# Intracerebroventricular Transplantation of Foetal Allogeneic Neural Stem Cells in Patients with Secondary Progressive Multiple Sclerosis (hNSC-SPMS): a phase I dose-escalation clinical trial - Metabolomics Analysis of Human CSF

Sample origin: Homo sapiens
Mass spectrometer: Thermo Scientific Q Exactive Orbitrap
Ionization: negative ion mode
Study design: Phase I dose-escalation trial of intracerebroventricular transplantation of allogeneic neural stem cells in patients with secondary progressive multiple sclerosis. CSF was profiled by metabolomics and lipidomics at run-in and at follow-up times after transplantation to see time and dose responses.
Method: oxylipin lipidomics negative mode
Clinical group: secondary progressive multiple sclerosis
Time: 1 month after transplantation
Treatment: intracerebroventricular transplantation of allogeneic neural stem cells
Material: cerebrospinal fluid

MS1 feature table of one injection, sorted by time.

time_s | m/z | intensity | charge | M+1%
268 | 417.0705 | 1.3e5 | - | -
268 | 103.0385 | 1.2e5 | - | -
268 | 434.1300 | 1.2e5 | - | -
268 | 691.1090 | 9.0e4 | - | -
268 | 102.9554 | 7.0e4 | - | -
268 | 530.0034 | 5.6e4 | - | -
268 | 519.1403 | 5.3e4 | - | -
268 | 485.0547 | 4.9e4 | - | -
268 | 507.1039 | 4.4e4 | - | -
268 | 739.0867 | 4.2e4 | - | -
268 | 127.0136 | 2.2e4 | - | -
268 | 503.0692 | 2.1e5 | 1 | 30
268 | 539.0938 | 2.0e5 | 1 | 47
268 | 301.0056 | 1.5e5 | - | -
268 | 433.0130 | 1.5e5 | - | -
268 | 487.0538 | 1.2e5 | - | -
268 | 501.0511 | 1.1e5 | - | -
268 | 488.1077 | 1.0e5 | 1 | 50
268 | 469.0434 | 9.7e4 | - | -
268 | 283.9944 | 9.6e4 | - | -
268 | 584.0472 | 9.5e4 | - | -
268 | 389.2886 | 8.2e4 | - | -
268 | 503.0483 | 5.9e4 | - | -
268 | 302.0228 | 5.7e4 | - | -
268 | 526.0408 | 5.4e4 | - | -
268 | 473.1090 | 5.0e4 | - | -
268 | 405.0883 | 4.7e4 | - | -
268 | 421.0311 | 4.7e4 | - | -
268 | 266.9557 | 3.5e4 | - | -
269 | 389.8722 | 2.8e5 | - | -
269 | 434.1358 | 1.9e5 | - | -
269 | 389.8864 | 1.1e5 | - | -
269 | 361.0811 | 9.7e4 | - | -
269 | 129.0545 | 9.0e4 | - | -
269 | 525.0395 | 8.6e4 | - | -
269 | 483.0593 | 8.4e4 | - | -
269 | 431.1237 | 8.0e4 | - | -
269 | 443.0121 | 7.5e4 | - | -
269 | 128.9583 | 6.7e4 | - | -
269 | 284.9917 | 6.4e4 | - | -
269 | 511.0800 | 6.2e4 | - | -
269 | 641.1074 | 6.1e4 | - | -
269 | 565.0187 | 5.6e4 | - | -
269 | 611.1328 | 4.3e4 | - | -
269 | 348.0103 | 4.2e4 | - | -
269 | 731.1773 | 4.2e4 | - | -
269 | 164.9560 | 2.9e4 | - | -
269 | 353.2008 | 2.1e5 | - | -
269 | 569.0668 | 6.1e4 | - | -
269 | 369.1270 | 5.1e4 | - | -
269 | 558.9894 | 4.3e4 | - | -
269 | 127.0366 | 3.3e4 | - | -
269 | 160.9728 | 2.4e4 | - | -
269 | 379.1559 | 1.9e5 | - | -
269 | 103.0386 | 1.1e5 | - | -
269 | 298.1566 | 3.5e4 | - | -
270 | 523.0615 | 1.6e5 | 1 | 46
270 | 127.0388 | 3.1e4 | - | -
270 | 169.0336 | 2.9e4 | - | -
270 | 451.0228 | 9.2e4 | 1 | 26
270 | 729.4796 | 4.2e4 | - | -
270 | 613.3376 | 4.0e4 | - | -
270 | 658.1580 | 3.3e4 | - | -
270 | 257.2121 | 2.6e4 | - | -
270 | 313.2385 | 6.1e4 | - | -
270 | 255.1965 | 4.6e4 | - | -
270 | 493.0704 | 4.5e4 | - | -
270 | 134.0348 | 2.9e4 | - | -
270 | 171.0191 | 2.9e4 | - | -
270 | 303.9888 | 2.8e4 | - | -
270 | 256.2363 | 2.7e4 | - | -
270 | 181.0974 | 2.6e4 | - | -
270 | 163.0867 | 2.2e4 | - | -
270 | 134.0460 | 2.2e4 | - | -
270 | 267.0723 | 2.1e4 | - | -
271 | 479.0184 | 3.2e4 | - | -
271 | 167.0816 | 2.7e4 | - | -
271 | 333.1372 | 2.2e4 | - | -
271 | 241.1191 | 2.0e4 | - | -
271 | 397.2262 | 1.1e5 | - | -
271 | 409.0218 | 9.2e4 | 1 | 30
271 | 423.0443 | 4.0e4 | - | -
271 | 313.0432 | 3.8e4 | - | -
271 | 463.0770 | 3.4e4 | - | -
271 | 157.0973 | 2.9e4 | - | -
271 | 108.0441 | 2.7e4 | - | -
271 | 316.9478 | 2.6e4 | - | -
271 | 131.0337 | 2.4e4 | - | -
272 | 421.2267 | 2.2e5 | 1 | 29
272 | 441.2523 | 7.1e4 | - | -
272 | 289.9369 | 3.4e4 | - | -
272 | 101.9324 | 3.2e4 | - | -
272 | 485.2787 | 3.0e4 | - | -
272 | 595.1215 | 2.7e4 | - | -
272 | 227.1649 | 3.1e4 | - | -
272 | 323.1687 | 2.1e4 | - | -
272 | 345.1321 | 6.0e4 | - | -
272 | 327.0942 | 2.5e4 | - | -
273 | 166.0864 | 3.1e4 | - | -
273 | 499.0720 | 2.7e4 | - | -
273 | 187.1333 | 2.3e4 | - | -
273 | 571.1115 | 2.3e4 | 1 | 53
273 | 385.2598 | 2.0e4 | - | -
273 | 341.2697 | 5.7e4 | 1 | 27
273 | 120.0554 | 5.3e4 | - | -
273 | 143.0702 | 4.3e4 | - | -
273 | 306.1794 | 4.2e4 | - | -
273 | 138.0549 | 3.0e4 | - | -
273 | 249.9780 | 3.0e4 | - | -
273 | 125.0708 | 2.8e4 | - | -
273 | 789.4227 | 2.6e4 | 1 | 45
273 | 612.3309 | 2.5e4 | - | -
273 | 164.8946 | 2.3e4 | - | -
273 | 315.2542 | 2.2e4 | - | -
274 | 358.9935 | 6.5e4 | 1 | 24
274 | 178.0978 | 3.9e4 | - | -
274 | 485.0202 | 3.7e4 | - | -
274 | 564.3305 | 2.3e4 | - | -
274 | 201.1127 | 2.2e4 | - | -
274 | 407.2570 | 1.5e5 | 1 | 21
274 | 179.0556 | 2.6e4 | - | -
274 | 405.0349 | 2.5e4 | - | -
274 | 463.0596 | 2.3e4 | - | -
275 | 431.3166 | 2.3e4 | - | -
275 | 409.2728 | 8.0e4 | 1 | 28
275 | 165.2606 | 4.3e4 | - | -
275 | 525.0600 | 2.1e4 | - | -
276 | 305.1760 | 2.1e5 | - | -
276 | 164.8182 | 4.2e4 | - | -
276 | 503.2863 | 3.5e4 | - | -
276 | 222.6796 | 3.1e4 | - | -
276 | 373.1631 | 2.4e4 | - | -
276 | 148.8182 | 2.1e4 | - | -
276 | 463.2340 | 5.9e4 | - | -
276 | 307.0472 | 4.3e4 | - | -
277 | 291.0162 | 2.3e4 | - | -
277 | 300.0430 | 1.0e5 | - | -
277 | 588.3310 | 8.5e4 | 1 | 30
277 | 316.0569 | 6.3e4 | - | -
277 | 425.0712 | 4.6e4 | 1 | 32
277 | 317.0541 | 4.5e4 | - | -
277 | 301.0409 | 3.7e4 | - | -
277 | 424.0744 | 3.2e4 | - | -
277 | 365.0345 | 2.6e4 | - | -
277 | 159.1017 | 2.3e4 | - | -
277 | 243.1964 | 9.6e4 | 1 | 13
277 | 479.0175 | 4.8e4 | - | -
277 | 199.1697 | 2.5e4 | - | -
277 | 524.2784 | 2.1e4 | - | -
278 | 159.8929 | 4.0e4 | - | -
278 | 233.0280 | 2.7e4 | - | -
278 | 645.0660 | 2.8e5 | 1 | 50
278 | 759.0435 | 7.2e4 | 1 | 72
278 | 576.9972 | 6.8e4 | 1 | 36
278 | 569.0679 | 2.8e4 | 1 | 42
278 | 159.0085 | 2.3e4 | - | -
279 | 418.9583 | 1.4e5 | 1 | 34
279 | 667.0482 | 1.3e5 | 1 | 54
279 | 689.0928 | 7.7e4 | 1 | 44
279 | 581.0496 | 3.9e4 | 1 | 57
279 | 713.0528 | 3.2e4 | 1 | 58
279 | 735.0356 | 2.2e4 | - | -
279 | 146.9602 | 2.0e4 | - | -
279 | 205.1592 | 9.6e4 | - | -
279 | 662.0561 | 3.7e4 | 1 | 58
279 | 683.0928 | 3.3e4 | 1 | 36
279 | 153.1023 | 2.8e4 | - | -
279 | 199.0970 | 2.1e4 | - | -
279 | 283.2644 | 4.9e4 | - | -
280 | 564.3309 | 9.1e4 | 1 | 33
280 | 323.1900 | 5.9e4 | - | -
280 | 165.2612 | 4.8e4 | - | -
280 | 499.0721 | 4.5e4 | 1 | 32
280 | 446.0850 | 4.2e4 | - | -
280 | 583.1195 | 3.1e5 | 1 | 45
280 | 573.0907 | 1.5e5 | 1 | 48
280 | 523.0622 | 5.9e4 | - | -
280 | 403.0921 | 5.5e4 | 1 | 27
280 | 537.1142 | 5.3e4 | 1 | 55
280 | 379.1890 | 4.5e4 | - | -
280 | 223.3756 | 4.2e4 | - | -
280 | 283.9941 | 3.1e4 | - | -
280 | 449.0978 | 3.0e4 | - | -
280 | 164.8208 | 2.5e4 | - | -
280 | 149.1983 | 2.5e4 | - | -
280 | 239.4453 | 2.5e4 | - | -
280 | 243.0355 | 2.2e4 | - | -
280 | 222.6838 | 2.2e4 | - | -
280 | 241.0388 | 2.2e5 | - | -
280 | 282.9951 | 1.4e5 | - | -
280 | 297.2435 | 8.2e4 | - | -
280 | 317.0369 | 5.7e4 | - | -
280 | 627.1462 | 4.0e4 | 1 | 38
280 | 242.0376 | 2.8e4 | - | -
281 | 399.2752 | 4.0e4 | - | -
281 | 527.0207 | 6.0e4 | 1 | 49
281 | 507.0494 | 2.2e4 | - | -
281 | 436.9703 | 2.1e4 | - | -
282 | 495.0490 | 3.1e5 | 1 | 37
282 | 299.2592 | 1.7e5 | 1 | 17
282 | 449.0435 | 1.0e5 | 1 | 38
282 | 485.0201 | 4.8e4 | - | -
282 | 116.9196 | 3.3e4 | - | -
282 | 487.0175 | 2.7e4 | - | -
282 | 367.2452 | 2.3e4 | - | -
282 | 393.1719 | 1.8e5 | 1 | 22
282 | 165.0184 | 2.1e4 | - | -
283 | 259.1190 | 4.3e4 | - | -
283 | 493.0697 | 1.7e5 | 1 | 36
283 | 389.0411 | 5.5e4 | 1 | 27
283 | 450.0620 | 4.6e4 | - | -
283 | 461.1586 | 2.7e4 | - | -
283 | 165.0658 | 2.1e4 | - | -
283 | 134.8935 | 2.0e4 | - | -
283 | 383.1429 | 3.9e4 | - | -
283 | 483.0409 | 3.6e4 | 1 | 35
283 | 327.2542 | 2.3e4 | - | -
284 | 361.1668 | 3.6e4 | - | -
284 | 169.0972 | 2.5e4 | - | -
284 | 158.8922 | 2.4e4 | - | -
284 | 653.3016 | 3.7e4 | 1 | 43
284 | 509.1003 | 3.1e4 | - | -
285 | 499.0721 | 3.9e4 | 1 | 37
285 | 367.2161 | 3.0e4 | - | -
285 | 347.1719 | 2.2e4 | - | -
285 | 333.1380 | 4.5e4 | - | -
285 | 379.1434 | 2.4e4 | - | -
285 | 451.0227 | 3.2e4 | - | -
285 | 569.0675 | 2.0e4 | - | -
286 | 295.0316 | 2.0e4 | - | -
286 | 659.1180 | 1.5e5 | 1 | 49
286 | 271.2280 | 1.0e5 | 1 | 20
286 | 525.0410 | 9.6e4 | 1 | 43
286 | 434.9909 | 3.3e4 | - | -
287 | 567.4378 | 3.0e5 | 1 | 39
287 | 649.0890 | 5.5e4 | 1 | 46
287 | 595.1011 | 3.0e4 | - | -
287 | 571.0467 | 2.7e4 | - | -
287 | 627.4954 | 2.6e4 | - | -
287 | 635.4254 | 6.0e4 | - | -
287 | 583.0284 | 3.2e4 | 1 | 54
287 | 522.0828 | 2.8e4 | - | -
287 | 585.4492 | 2.6e4 | - | -
287 | 493.1239 | 1.6e5 | 1 | 41
287 | 402.2447 | 6.3e4 | - | -
287 | 443.0626 | 5.7e4 | - | -
287 | 359.0474 | 4.0e4 | - | -
288 | 313.0422 | 2.9e5 | - | -
288 | 407.0857 | 2.1e5 | - | -
288 | 685.1156 | 1.2e5 | 1 | 56
288 | 387.0607 | 1.1e5 | - | -
288 | 339.2901 | 8.4e4 | - | -
288 | 477.0749 | 7.7e4 | - | -
288 | 743.1396 | 5.9e4 | - | -
288 | 395.2433 | 4.9e4 | - | -
288 | 471.0802 | 4.5e4 | - | -
288 | 434.0116 | 2.8e4 | - | -
288 | 527.0201 | 1.3e5 | - | -
288 | 403.9364 | 8.1e4 | - | -
288 | 615.0736 | 6.6e4 | - | -
288 | 314.0417 | 5.6e4 | - | -
288 | 613.0758 | 2.1e5 | - | -
289 | 221.0485 | 2.0e5 | - | -
289 | 226.0068 | 1.9e5 | - | -
289 | 240.6650 | 2.3e5 | - | -
289 | 117.0544 | 2.3e5 | - | -
289 | 192.9803 | 1.8e5 | - | -
289 | 103.0386 | 1.7e5 | - | -
289 | 147.0291 | 1.7e5 | - | -
289 | 243.0352 | 1.5e5 | - | -
289 | 137.0263 | 1.4e5 | - | -
289 | 307.0347 | 1.4e5 | - | -
289 | 109.0393 | 1.1e5 | - | -
289 | 171.0265 | 1.1e5 | - | -
289 | 449.0438 | 1.1e5 | - | -
289 | 145.0493 | 8.3e4 | - | -
290 | 169.0335 | 2.5e5 | - | -
290 | 551.1473 | 2.5e5 | - | -
290 | 242.0384 | 2.0e5 | - | -
290 | 118.9611 | 1.8e5 | - | -
290 | 431.0325 | 1.8e5 | - | -
290 | 505.0518 | 1.2e5 | - | -
290 | 207.9955 | 1.0e5 | - | -
290 | 207.0868 | 1.0e5 | - | -
290 | 565.1632 | 1.0e5 | - | -
290 | 158.9775 | 1.0e5 | - | -
290 | 433.0118 | 9.4e4 | - | -
290 | 271.0128 | 2.8e5 | - | -
290 | 300.0437 | 1.2e5 | - | -
290 | 593.4535 | 9.6e4 | - | -
290 | 706.0548 | 8.8e4 | - | -
290 | 377.0390 | 2.7e5 | - | -
290 | 282.9946 | 1.7e5 | - | -
291 | 450.0441 | 5.8e4 | - | -
291 | 146.9223 | 4.6e4 | - | -
291 | 312.1720 | 1.2e5 | - | -
291 | 139.0059 | 8.7e4 | - | -
291 | 126.0548 | 7.1e4 | - | -
291 | 151.0502 | 5.2e4 | - | -
292 | 613.0759 | 1.2e5 | - | -
292 | 223.6768 | 1.0e5 | - | -
292 | 614.0761 | 1.0e5 | - | -
292 | 659.0273 | 9.1e4 | 1 | 64
292 | 659.0822 | 7.6e4 | - | -
292 | 729.1784 | 7.3e4 | - | -
292 | 657.1583 | 7.0e4 | - | -
292 | 511.2337 | 6.9e4 | - | -
292 | 443.3490 | 6.7e4 | - | -
292 | 599.0599 | 5.6e4 | - | -
292 | 168.0187 | 4.3e4 | - | -
292 | 223.1222 | 5.8e4 | - | -
292 | 178.0977 | 5.0e4 | - | -
292 | 269.0340 | 4.6e4 | - | -
292 | 315.0580 | 1.6e5 | - | -
292 | 423.0740 | 1.4e5 | - | -
292 | 162.8925 | 6.5e4 | - | -
293 | 189.0074 | 1.0e5 | - | -
293 | 299.2588 | 7.9e4 | - | -
293 | 213.1491 | 5.2e4 | - | -
293 | 661.0258 | 4.4e4 | - | -
293 | 162.0187 | 2.7e4 | - | -
293 | 171.0655 | 2.7e4 | - | -
293 | 159.1017 | 2.5e4 | - | -
293 | 358.9932 | 2.5e4 | - | -
293 | 102.9554 | 4.0e4 | - | -
293 | 658.1581 | 3.3e4 | - | -
293 | 199.0971 | 3.0e4 | - | -
293 | 240.6689 | 2.3e4 | - | -
293 | 173.0296 | 2.1e4 | - | -
293 | 300.0254 | 1.4e5 | - | -
293 | 225.3770 | 4.3e4 | - | -
293 | 216.1236 | 3.3e4 | - | -
293 | 429.2969 | 3.0e4 | - | -
293 | 125.0708 | 2.7e4 | - | -
293 | 131.0337 | 2.6e4 | - | -
293 | 179.0703 | 2.6e4 | - | -
293 | 745.1401 | 2.1e4 | - | -
294 | 226.0064 | 2.1e5 | - | -
294 | 483.0406 | 9.2e4 | 1 | 35
294 | 130.0398 | 8.3e4 | - | -
294 | 150.0662 | 8.2e4 | - | -
294 | 653.3019 | 5.3e4 | - | -
294 | 157.0860 | 4.4e4 | - | -
294 | 166.0864 | 4.1e4 | - | -
294 | 154.0863 | 4.0e4 | - | -
294 | 149.0709 | 3.9e4 | - | -
294 | 156.8938 | 3.7e4 | - | -
294 | 208.9757 | 3.6e4 | - | -
294 | 241.1807 | 3.4e4 | - | -
294 | 141.0658 | 3.3e4 | - | -
294 | 112.0390 | 3.1e4 | - | -
294 | 124.0391 | 2.5e4 | - | -
294 | 167.0816 | 2.3e4 | - | -
294 | 439.1523 | 2.3e4 | - | -
294 | 182.0815 | 2.2e4 | - | -
294 | 152.0706 | 2.2e4 | - | -
294 | 553.1465 | 2.0e4 | - | -
294 | 143.0702 | 4.7e4 | - | -
294 | 249.1492 | 4.7e4 | - | -
294 | 595.1208 | 2.7e4 | - | -
294 | 169.0973 | 2.2e4 | - | -
294 | 367.2444 | 2.1e4 | - | -
294 | 164.8175 | 1.1e5 | - | -
294 | 160.8917 | 3.9e4 | - | -
294 | 425.0535 | 3.0e4 | - | -
294 | 465.1107 | 2.9e4 | - | -
294 | 215.0923 | 2.2e4 | - | -
295 | 520.3853 | 2.6e4 | - | -
295 | 597.0810 | 1.8e5 | 1 | 58
295 | 242.9431 | 2.1e4 | - | -
295 | 369.3007 | 5.5e4 | 1 | 24
295 | 566.3468 | 5.1e4 | - | -
295 | 159.8928 | 3.6e4 | - | -
295 | 215.0092 | 2.8e4 | - | -
295 | 571.1116 | 2.1e4 | - | -
295 | 164.9264 | 2.0e4 | - | -
296 | 337.2057 | 1.4e5 | 1 | 16
296 | 103.0386 | 1.0e5 | - | -
296 | 445.3168 | 3.4e4 | - | -
296 | 509.1004 | 2.7e5 | 1 | 42
296 | 499.0720 | 2.3e5 | 1 | 43
296 | 419.0508 | 2.0e5 | 1 | 24
296 | 343.0526 | 1.3e5 | - | -
296 | 228.9657 | 1.1e5 | - | -
296 | 509.0088 | 6.3e4 | 1 | 34
296 | 467.1233 | 5.0e4 | 1 | 42
296 | 302.0049 | 4.1e4 | - | -
296 | 608.3182 | 4.1e4 | - | -
296 | 530.3017 | 4.0e4 | - | -
296 | 347.0112 | 3.5e4 | - | -
296 | 480.3092 | 3.5e4 | - | -
296 | 491.0901 | 3.1e4 | - | -
296 | 303.0026 | 2.8e4 | - | -
296 | 409.1360 | 2.5e4 | - | -
296 | 204.9400 | 2.4e4 | - | -
296 | 337.2154 | 2.3e4 | - | -
297 | 301.0056 | 2.6e5 | - | -
297 | 645.0658 | 2.2e5 | 1 | 48
297 | 441.0326 | 1.5e5 | - | -
297 | 553.1271 | 1.2e5 | 1 | 40
